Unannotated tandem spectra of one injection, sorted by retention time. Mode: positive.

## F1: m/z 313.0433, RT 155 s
strong (>30%): 297.135 295.198 293.104 190.995
medium (5-30%): 225.078 253.010 267.053 295.944 257.153 111.132 215.176 294.185 187.099 239.170 246.928 272.022 228.086 172.147 198.959 137.147 161.126 284.804

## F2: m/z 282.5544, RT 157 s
strong (>30%): 265.159 247.148 263.200
medium (5-30%): 163.107 149.107 121.033 248.224 133.015 195.062 207.199 165.140 266.119 123.104 109.113 155.001 264.267 245.179 211.027 151.112 253.178 234.085 177.053

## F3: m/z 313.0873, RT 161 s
strong (>30%): 295.212 177.070 297.025 293.048 257.119 267.188 227.119 201.118 296.200 264.997 252.979 213.016 269.928 169.128 268.053 229.274 254.084
medium (5-30%): 269.142 251.021 248.022 194.991 155.959

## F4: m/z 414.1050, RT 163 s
strong (>30%): 264.109 220.170 352.206 395.300 213.074 214.135
medium (5-30%): 397.277 399.492 336.166 353.067 188.990 295.996 370.022 371.959 410.022 301.093 278.056 373.914 390.056 386.021 338.219 371.298

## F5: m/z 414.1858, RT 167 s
strong (>30%): 220.142 264.055 352.123 396.909 396.289 214.167 336.148 254.116 395.074 393.973 353.953 271.070 369.178 377.209 315.053 412.223 285.209 338.119 195.045
medium (5-30%): 355.123 301.079 395.294

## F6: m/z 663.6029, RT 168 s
strong (>30%): 607.272 551.212 552.307 495.255
medium (5-30%): 608.370 496.270 551.382 646.469 607.397 603.167 441.688 648.411 645.165 607.588 336.058 644.370 643.818 553.322 614.835 605.121 645.999 467.897

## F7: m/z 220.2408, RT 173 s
strong (>30%): 202.110 178.146 160.022 190.959 161.137 198.772
medium (5-30%): 185.034 201.144

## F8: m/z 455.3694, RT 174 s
strong (>30%): 215.079
medium (5-30%): 437.128 216.067 437.786

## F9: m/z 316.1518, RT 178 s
strong (>30%): 102.122 123.088
medium (5-30%): 299.035 296.933 255.047 297.270 228.074 289.118 103.084 184.169 279.070 296.371 298.062 296.111
weak (<5%): 299.228 140.019 269.131 114.940 275.053

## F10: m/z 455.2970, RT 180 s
strong (>30%): 215.085
medium (5-30%): 437.067 337.930 438.079 216.070 410.051 389.481 430.055 435.955 436.201 362.959 437.287 355.027 411.075 436.487 396.803 310.084 294.928 433.149 439.989 408.803 418.045

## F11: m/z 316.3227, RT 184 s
strong (>30%): 102.128 123.130
medium (5-30%): 299.072 298.081 255.877
weak (<5%): 187.866 242.053 295.838 136.085 183.053

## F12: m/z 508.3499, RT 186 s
strong (>30%): 419.119 391.121 490.218 420.155
medium (5-30%): 437.139 391.302 392.197 209.049 491.123 489.124 227.083 251.074 400.836 318.022 491.711 181.178 454.116 468.805 462.204 490.880 475.428 471.803

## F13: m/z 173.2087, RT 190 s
strong (>30%): 153.053
medium (5-30%): 130.761

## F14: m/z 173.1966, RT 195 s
strong (>30%): 125.085 155.146 170.151 148.083 131.864

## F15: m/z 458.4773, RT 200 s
strong (>30%): 352.150 176.122 308.148 220.097 264.152
medium (5-30%): 441.378 396.213 353.086 439.114 265.040 268.022 221.152 453.970 441.023 339.310 412.076 431.850 412.936 356.994 431.019 371.147 440.523

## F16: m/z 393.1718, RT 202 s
strong (>30%): 268.139 267.079
medium (5-30%): 375.195 376.084 309.177 269.141 266.220 148.966 377.133 366.678 237.084 348.047 335.135 368.803 351.397 371.320 209.095 306.021 308.242 178.147 334.904 360.397

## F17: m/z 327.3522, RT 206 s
strong (>30%): 133.078
medium (5-30%): 177.085 239.063 221.076 283.085 134.061

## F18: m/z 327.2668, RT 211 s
strong (>30%): 133.116 177.076
medium (5-30%): 309.090 221.057 308.146 263.950 282.108 310.053 197.022 306.106 307.974 197.865 289.992 166.990 149.991 254.170 311.084 169.178 199.022 254.897 271.062 143.928

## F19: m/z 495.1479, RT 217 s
strong (>30%): 477.137 451.046 476.115 440.705 301.071 478.913 353.151
medium (5-30%): 375.089 169.005 478.088 177.054 302.084 449.024 450.115 475.523 196.910 213.045 257.046 469.115 363.216 328.931 345.037

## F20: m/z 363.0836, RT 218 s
strong (>30%): 347.112 219.984 305.150 344.011 285.022 346.079
medium (5-30%): 302.212 359.099 336.147 302.866 352.885 229.999 316.078 343.044 289.210 147.085 272.178 275.125 284.116 325.988 256.129 340.959

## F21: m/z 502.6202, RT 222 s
strong (>30%): 308.164 264.119 352.194 220.083
medium (5-30%): 440.186 309.145 396.193 244.099 486.045 353.341 485.035 444.297 442.404 492.927 458.006
weak (<5%): 176.013 483.192 265.048 468.159 387.851 464.922 441.022

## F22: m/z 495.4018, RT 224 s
strong (>30%): 477.051 432.460 394.205 450.959
medium (5-30%): 256.947 321.960 325.066 315.053 477.995 475.759 455.993 435.970 449.341 462.954 434.780 422.054 478.846 404.986 368.160 469.089 485.491 472.532

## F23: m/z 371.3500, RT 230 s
strong (>30%): 133.065 176.925 283.077 177.115
medium (5-30%): 220.965 352.009 221.148 327.048 353.042 240.959 264.085 356.040 324.085 354.096 312.023 177.984 239.118 111.031 298.178 296.117 343.960
weak (<5%): 310.178

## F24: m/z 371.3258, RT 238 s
strong (>30%): 353.003 177.032 353.974 147.039 259.126 129.146 354.193 353.277 133.060 327.141 351.236 310.949 334.015 355.087
medium (5-30%): 230.022 352.173 237.085 320.054 337.041 226.010 313.153 333.152

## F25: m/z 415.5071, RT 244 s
strong (>30%): 133.113 177.055 221.100 216.054 327.111
medium (5-30%): 309.172 371.093 397.120 284.080 292.898 238.920 372.095 265.084 178.093 134.116 369.929 396.152 235.209 175.053
weak (<5%): 283.154 280.959 380.959

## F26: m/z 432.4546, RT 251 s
strong (>30%): 415.180
medium (5-30%): 416.202 403.093

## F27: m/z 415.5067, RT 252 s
strong (>30%): 397.121 371.149 398.093 133.068 177.072 216.120
medium (5-30%): 328.013 395.378 178.004 396.025 227.117 354.014 134.144 384.046 392.252 327.099 159.029 367.949 283.272 220.026 334.967 396.302

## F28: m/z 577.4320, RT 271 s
strong (>30%): 461.232 326.168 558.052 327.087 251.074 533.080 177.014 559.066 560.269 215.084 533.268 561.409
medium (5-30%): 502.293 543.141 531.617 283.055 539.946 427.173 383.029 477.985 239.088 531.963

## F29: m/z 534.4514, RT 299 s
strong (>30%): 517.204 516.170 515.154 518.061
medium (5-30%): 497.109 280.961 499.087 498.197 280.026 353.148 518.229 473.085 503.202 488.057 295.124 470.217 445.176 515.454 299.047 475.256 362.119 221.016

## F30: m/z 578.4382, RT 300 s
strong (>30%): 561.245
medium (5-30%): 559.109 177.072 562.259 568.554 532.240 323.183 383.272 544.091 560.645 385.088 568.178 307.003 229.084 322.933 309.165 478.584 541.963 308.123 462.680 190.959 429.191

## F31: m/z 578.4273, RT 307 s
strong (>30%): 561.219 560.078
medium (5-30%): 542.175 559.450 531.229 488.154 543.140 562.182 559.216 560.578 471.095 375.189 473.171 550.009 383.104 489.227 558.975 518.147 389.032 239.057 465.803 533.269

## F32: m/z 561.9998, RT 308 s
strong (>30%): 543.911 491.130 544.210 526.176 542.977 545.173
medium (5-30%): 362.135 508.141 524.200 544.891 525.159 543.235 518.188 542.199 473.293 308.007 551.557 379.857 527.116 497.127 381.107 468.959

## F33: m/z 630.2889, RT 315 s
strong (>30%): 612.013 611.258 594.034 565.171 613.149 613.997
medium (5-30%): 384.183 595.981 484.062 622.197 595.023 564.185 360.104 596.171 383.262 596.790 583.976 566.104 614.297 585.042 628.245 385.134

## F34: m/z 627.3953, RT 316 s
strong (>30%): 383.180 610.180
medium (5-30%): 229.052 384.173 608.013 563.200 609.188 399.162 230.213 512.224 561.191 608.932 611.179 619.227 596.273 270.117 590.986 290.945 590.108 610.836 566.202 582.251

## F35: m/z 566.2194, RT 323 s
strong (>30%): 530.169 548.164 512.196 531.170 292.076
medium (5-30%): 513.168 546.200 549.131 274.087 547.208 293.109 529.216 275.088 528.281 310.075 548.583 511.348 530.614
weak (<5%): 276.094 495.231

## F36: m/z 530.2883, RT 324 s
strong (>30%): 512.109 274.056 292.017 276.014 417.166
medium (5-30%): 495.195 513.161 242.043 511.137 229.097 494.213 293.010 493.864 256.072 272.050 275.015 461.184 512.269 493.318 310.042 492.999 429.177

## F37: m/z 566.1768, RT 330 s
strong (>30%): 547.212 530.123 548.109 549.215 548.456 546.250
medium (5-30%): 531.190 529.198 529.770 310.040 528.136 513.168 511.969 292.065 494.224 530.841 510.009 275.093 511.743 557.222 491.047 512.145

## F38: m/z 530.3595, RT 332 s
strong (>30%): 513.126 511.073 512.054 501.217 229.135 481.159 240.034 274.132 494.113 520.124 484.941 376.171
medium (5-30%): 471.009 242.007 454.947 492.918 483.012 454.169 272.990 499.211 488.166 332.108

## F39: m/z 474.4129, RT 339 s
strong (>30%): 378.100 310.055
medium (5-30%): 379.105 336.049 354.105 251.963 384.129 414.115 366.094 311.019 294.109 457.090 292.033 353.078
weak (<5%): 354.994 267.102 254.960

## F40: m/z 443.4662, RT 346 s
strong (>30%): 425.196 426.166
medium (5-30%): 427.238 424.130 205.024 424.757 316.103 385.160 424.369 420.711 409.965 412.986 145.138 261.154 421.055 382.299 335.272 206.028
weak (<5%): 407.100 411.075 356.016 379.984

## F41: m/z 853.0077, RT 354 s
strong (>30%): 706.444 707.388
medium (5-30%): 398.318 708.374 399.347

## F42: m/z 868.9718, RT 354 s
strong (>30%): 722.408 706.407 398.314 707.339
medium (5-30%): 723.373 399.277 708.327 723.557 724.363 380.305 560.271
weak (<5%): 707.575

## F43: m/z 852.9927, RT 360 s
strong (>30%): 706.401 707.379
medium (5-30%): 398.316 708.417 399.352
weak (<5%): 380.379

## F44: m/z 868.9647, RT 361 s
strong (>30%): 722.423 706.445 723.397 707.408
medium (5-30%): 398.341 724.453 560.333 708.483 380.328 399.339

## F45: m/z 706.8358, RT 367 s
strong (>30%): 560.331 398.289 561.298
medium (5-30%): 562.304 399.299

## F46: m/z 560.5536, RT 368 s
strong (>30%): 398.316
medium (5-30%): 399.362 380.340 542.266 541.075 543.242 381.348 367.290 529.997
weak (<5%): 550.111 339.062

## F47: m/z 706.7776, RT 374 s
strong (>30%): 560.322 561.324 398.346
medium (5-30%): 380.370 399.330 562.413
weak (<5%): 704.393

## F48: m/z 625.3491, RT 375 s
strong (>30%): 488.104
medium (5-30%): 489.108 462.144 548.927 460.128 596.992
weak (<5%): 490.184 461.173

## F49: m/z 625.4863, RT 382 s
strong (>30%): 607.287 608.276 488.105
medium (5-30%): 589.259 594.930 489.129 563.243 590.231 606.307 562.220 462.176

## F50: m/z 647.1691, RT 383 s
strong (>30%): 629.264 603.267 611.267 630.249
medium (5-30%): 601.306 612.277 215.119 604.280 628.223 585.214 347.171 391.210 627.301 586.272 523.192 557.359 479.205 619.265 303.145 435.226 567.120 613.265

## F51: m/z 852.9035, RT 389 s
strong (>30%): 706.415 707.401
medium (5-30%): 398.346 708.352 399.320

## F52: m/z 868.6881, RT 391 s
strong (>30%): 849.432 850.437 722.398 413.321 578.964 706.398 866.551
medium (5-30%): 395.240 723.373 847.949 414.347 864.458 865.455 848.456 594.871 398.366 851.460 415.322 721.319 863.418 848.948 707.417

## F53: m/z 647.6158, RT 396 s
strong (>30%): 603.262 629.298 630.301 557.291
medium (5-30%): 604.233 601.342 585.227 619.273 500.311 558.289 611.247 605.257 620.306 575.278 602.302 604.421 631.181 586.291 612.312 506.275
weak (<5%): 557.442 576.333

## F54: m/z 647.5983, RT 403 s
strong (>30%): 603.285 629.275 604.256 630.291
medium (5-30%): 557.325 619.342 585.278 601.369 558.280 631.230 620.369 506.301 586.230 500.340 575.295 605.294
weak (<5%): 611.280 602.304 559.307

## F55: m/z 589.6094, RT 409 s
strong (>30%): 322.155 393.200
medium (5-30%): 209.084 323.112 381.187 268.055 394.110 181.122 476.219 571.264 294.148

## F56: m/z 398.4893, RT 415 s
strong (>30%): 142.067 145.082 121.083 327.285 293.085 383.275 253.199 141.076 173.083 201.066 368.365 382.321 380.374 219.147 204.146 143.022
medium (5-30%): 313.071 288.209 144.115 156.897 159.082 339.117

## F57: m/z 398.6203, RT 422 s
strong (>30%): 381.187 363.185 253.102 345.204
medium (5-30%): 353.199 327.201 330.050 335.207 271.185 357.217 213.955 339.191 380.273 329.209 382.197 241.142 355.182 321.175 259.114 161.045 213.102 121.066

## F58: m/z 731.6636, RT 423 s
strong (>30%): 671.318 672.307
medium (5-30%): 625.245 647.284 673.279 509.271

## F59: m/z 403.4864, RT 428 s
strong (>30%): 385.220 367.224
medium (5-30%): 349.228 355.205 386.210 368.196 373.237 327.203 241.114 259.142 223.146 253.129 337.235 257.144 345.224 309.166 239.111 331.225 321.255 271.110 289.137 291.211

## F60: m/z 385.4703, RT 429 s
strong (>30%): 367.208
medium (5-30%): 349.187 241.130 368.239 259.130 253.107 257.107 223.173 331.170 366.293 293.114 239.101 325.174 350.132
weak (<5%): 311.179 235.164 295.197 199.141 271.080 225.106 321.220 291.181

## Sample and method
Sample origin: Fungi
MS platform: amaZon X
Preparation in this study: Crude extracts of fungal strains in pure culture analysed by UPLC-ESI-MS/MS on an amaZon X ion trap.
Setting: root endosphere isolate
Method: UPLC-ESI-MS/MS, amaZon X
Material: crude extract of pure fungal culture
Data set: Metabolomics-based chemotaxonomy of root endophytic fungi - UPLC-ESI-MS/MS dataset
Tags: Endophytes, Fungi
Repository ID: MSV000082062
